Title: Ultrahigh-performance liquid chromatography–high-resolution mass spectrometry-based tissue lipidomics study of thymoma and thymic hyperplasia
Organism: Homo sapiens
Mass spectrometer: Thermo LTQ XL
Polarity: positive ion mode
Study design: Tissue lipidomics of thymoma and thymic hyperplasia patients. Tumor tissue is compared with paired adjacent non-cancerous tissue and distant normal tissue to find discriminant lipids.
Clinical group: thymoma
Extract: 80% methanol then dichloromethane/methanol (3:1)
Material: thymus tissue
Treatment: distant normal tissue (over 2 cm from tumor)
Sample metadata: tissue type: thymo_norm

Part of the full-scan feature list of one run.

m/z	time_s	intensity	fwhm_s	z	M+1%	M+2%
783.645	410	2.1e4	12	-	-	-
732.631	410	1.6e4	17	-	-	-
195.895	410	1.3e4	11	-	-	-
755.538	410	1.2e4	15	-	-	-
782.288	410	9.4e3	6	2	96	-
808.530	410	8.0e3	16	-	-	-
782.232	410	7.9e3	8	2	135	-
172.133	410	7.6e3	10	-	-	-
782.316	410	7.4e3	9	2	139	-
786.541	410	7.3e3	11	-	-	-
769.053	410	7.2e3	5	-	-	-
783.599	411	7.4e4	12	1	22	-
782.708	411	2.4e4	5	-	-	-
782.443	411	2.0e4	11	1	48	-
782.424	411	2.0e4	9	-	-	-
689.557	411	1.8e4	11	1	37	-
273.493	411	1.5e4	19	-	-	-
898.534	411	1.5e4	11	1	59	-
732.465	411	1.4e4	12	-	-	-
198.676	411	1.4e4	27	-	-	-
782.392	411	1.3e4	10	3	75	-
732.678	411	1.2e4	9	-	-	-
783.475	411	1.1e4	7	-	-	-
820.522	411	1.0e4	11	1	62	-
732.692	411	9.4e3	10	-	-	-
794.719	411	8.0e3	10	-	-	-
783.468	412	1.0e4	10	-	-	-
782.299	412	8.7e3	11	2	116	-
782.633	413	4.1e4	14	1	57	18
808.625	413	2.6e4	13	1	56	-
783.517	413	2.1e4	11	-	-	-
808.520	413	1.1e4	9	-	-	-
848.519	413	9.8e3	16	1	71	-
782.382	413	9.2e3	6	2	115	-
198.682	413	8.3e3	13	-	-	-
729.622	413	7.4e3	10	-	-	-
100.111	415	9.6e3	18	-	-	-
202.148	415	7.3e3	13	-	-	-
830.564	416	1.4e4	8	1	53	-
742.572	416	1.4e4	13	1	57	-
782.506	417	1.4e4	6	-	-	-
808.556	418	2.4e4	11	-	-	-
661.526	418	1.9e4	11	1	43	-
809.618	418	1.7e4	10	-	-	-
808.661	418	1.1e4	9	1	60	-
732.482	418	8.4e3	7	-	-	-
808.501	418	7.7e3	8	-	-	-
113.107	419	2.7e4	15	-	-	-
904.587	419	1.8e4	10	1	48	25
111.091	419	1.3e4	10	-	-	-
122.125	419	7.7e3	6	-	-	-
256.175	419	7.7e3	6	-	-	-
145.169	420	5.0e4	9	-	-	-
174.160	420	4.4e4	11	-	-	-
429.404	420	2.5e4	10	-	-	-
928.586	420	2.3e4	11	1	54	22
436.340	420	1.5e4	10	1	27	-
358.367	420	1.2e4	12	1	23	-
104.106	420	9.9e3	11	-	-	-
538.518	420	9.7e4	9	1	23	5
116.143	420	2.4e4	15	-	-	-
117.138	420	2.2e4	14	-	-	-
330.336	420	1.3e4	11	-	-	-
888.594	420	1.1e4	31	-	-	-
103.122	420	1.1e4	11	-	-	-
708.510	420	8.4e3	11	1	58	-
123.055	421	3.7e4	18	-	-	-
115.122	421	1.4e4	18	-	-	-
942.522	422	7.8e3	6	-	-	-
781.618	423	9.9e3	9	-	-	-
758.524	425	9.2e4	5	-	-	-
759.643	425	3.8e4	4	-	-	-
758.391	425	2.6e4	3	3	187	-
1174.340	425	1.0e4	5	-	-	-
241.471	425	7.9e3	7	-	-	-
759.906	425	7.4e3	6	-	-	-
780.547	426	9.7e4	17	-	-	-
758.455	426	7.0e4	13	1	53	-
874.534	426	3.5e4	17	-	-	-
796.521	426	2.0e4	15	-	-	-
1159.332	426	1.4e4	10	-	-	-
760.028	426	1.1e4	9	-	-	-
758.662	427	8.3e4	14	-	-	-
758.471	427	6.9e4	7	1	77	-
759.625	427	6.0e4	16	1	52	-
758.827	427	3.3e4	10	-	-	-
758.304	427	2.9e4	15	1	72	-
769.555	427	2.7e4	12	2	94	-
758.282	427	2.3e4	12	1	67	42
752.892	427	1.9e4	13	-	-	-
758.183	427	1.8e4	12	-	-	-
198.678	427	1.7e4	6	-	-	-
759.033	427	1.7e4	4	3	125	-
764.313	427	1.7e4	13	-	-	-
758.006	427	1.4e4	5	-	-	-
784.605	427	1.4e4	6	-	-	-
759.268	427	1.4e4	5	2	138	-
760.374	427	1.3e4	4	-	-	-
759.996	427	1.1e4	7	3	88	-
760.168	427	1.1e4	7	3	210	-
1142.270	427	1.0e4	6	-	-	-
606.507	427	8.6e3	10	-	-	-
315.394	427	8.0e3	7	-	-	-
1172.828	428	2.9e4	11	2	82	-
758.795	428	2.5e4	15	1	71	56
758.918	428	2.5e4	12	2	111	-
758.220	428	2.4e4	13	1	70	-
758.164	428	1.8e4	11	-	-	-
198.679	428	1.6e4	20	-	-	-
758.202	428	1.4e4	7	-	-	-
1158.330	428	1.3e4	14	2	138	-
759.987	428	1.2e4	6	3	86	-
761.099	428	1.2e4	10	2	92	-
759.144	428	1.1e4	12	-	-	-
1149.339	428	1.1e4	6	-	-	-
760.239	428	1.1e4	13	-	-	-
777.539	428	9.3e3	6	-	-	-
761.076	428	8.8e3	6	3	126	-
524.454	428	8.6e3	8	-	-	-
779.548	428	8.5e3	8	-	-	-
196.701	428	7.8e3	19	-	-	-
759.634	429	9.1e4	12	1	27	-
759.504	429	7.2e4	12	1	32	-
196.780	429	3.9e4	10	-	-	-
758.353	429	3.0e4	13	2	108	-
757.572	429	2.4e4	12	-	-	-
758.113	429	1.7e4	11	1	66	-
758.103	429	1.3e4	13	-	-	-
761.291	429	1.2e4	12	-	-	-
757.907	429	1.1e4	7	3	180	-
793.547	430	3.6e4	5	2	51	-
758.363	430	3.2e4	14	3	215	-
758.345	430	3.0e4	15	2	80	-
198.676	430	2.9e4	6	-	-	-
758.322	430	2.6e4	12	1	43	40
758.867	430	2.4e4	8	2	87	-
168.684	430	2.4e4	8	-	-	-
758.192	430	2.3e4	11	1	53	-
758.227	430	2.2e4	13	1	76	-
758.267	430	2.1e4	13	1	73	-
758.890	430	2.1e4	11	3	80	-
759.781	430	2.1e4	10	1	68	-
794.698	430	1.8e4	15	-	-	-
759.871	430	1.7e4	13	2	60	-
759.004	430	1.7e4	9	3	102	-
758.172	430	1.6e4	13	-	-	-
759.189	430	1.6e4	13	-	-	-
760.019	430	1.5e4	7	2	135	-
758.156	430	1.4e4	13	-	-	-
1173.838	430	1.4e4	10	-	-	-
764.673	430	1.4e4	12	-	-	-
752.540	430	1.4e4	11	-	-	-
760.812	430	1.2e4	16	3	69	-
759.894	430	1.2e4	9	2	69	-
759.886	430	1.0e4	12	2	78	-
196.861	430	9.5e3	8	-	-	-
825.064	430	7.1e3	6	-	-	-
756.574	430	7.1e3	7	-	-	-
759.615	431	8.7e4	18	1	26	14
189.645	431	6.4e4	16	2	18	-
189.770	431	4.4e4	12	-	-	-
758.273	431	3.5e4	8	2	99	-
283.741	431	3.4e4	16	-	-	-
758.811	431	2.8e4	12	2	50	-
758.337	431	2.7e4	15	2	85	-
759.688	431	2.7e4	12	-	-	-
758.238	431	2.6e4	12	2	147	-
758.289	431	2.5e4	13	2	100	-
758.931	431	2.2e4	7	2	112	-
758.972	431	2.2e4	10	-	-	-
758.910	431	2.2e4	12	3	78	-
758.136	431	2.0e4	12	1	57	56
198.673	431	2.0e4	7	-	-	-
759.739	431	2.0e4	15	-	-	-
758.942	431	2.0e4	11	3	78	-
758.986	431	1.9e4	11	3	72	-
758.247	431	1.9e4	7	1	45	-
758.883	431	1.9e4	18	2	102	-
875.538	431	1.8e4	15	1	46	-
759.861	431	1.7e4	7	1	62	-
758.146	431	1.7e4	9	-	-	-
759.812	431	1.5e4	15	-	-	-
759.907	431	1.4e4	9	2	73	-
759.828	431	1.4e4	16	-	-	-
759.025	431	1.4e4	16	3	126	-
758.118	431	1.3e4	9	-	-	-
759.163	431	1.3e4	16	-	-	-
1148.337	431	1.3e4	7	2	109	-
762.010	431	1.2e4	13	-	-	-
761.230	431	9.7e3	8	-	-	-
758.373	431	4.6e4	12	3	89	-
196.781	431	3.8e4	5	-	-	-
758.900	431	2.5e4	11	3	69	-
758.257	431	2.5e4	15	2	121	-
759.760	431	2.4e4	13	-	-	-
759.176	431	2.1e4	12	1	59	-
758.209	431	2.1e4	12	1	52	-
1172.325	431	1.6e4	9	-	-	-
758.093	431	1.5e4	8	-	-	-
759.920	431	1.5e4	11	-	-	-
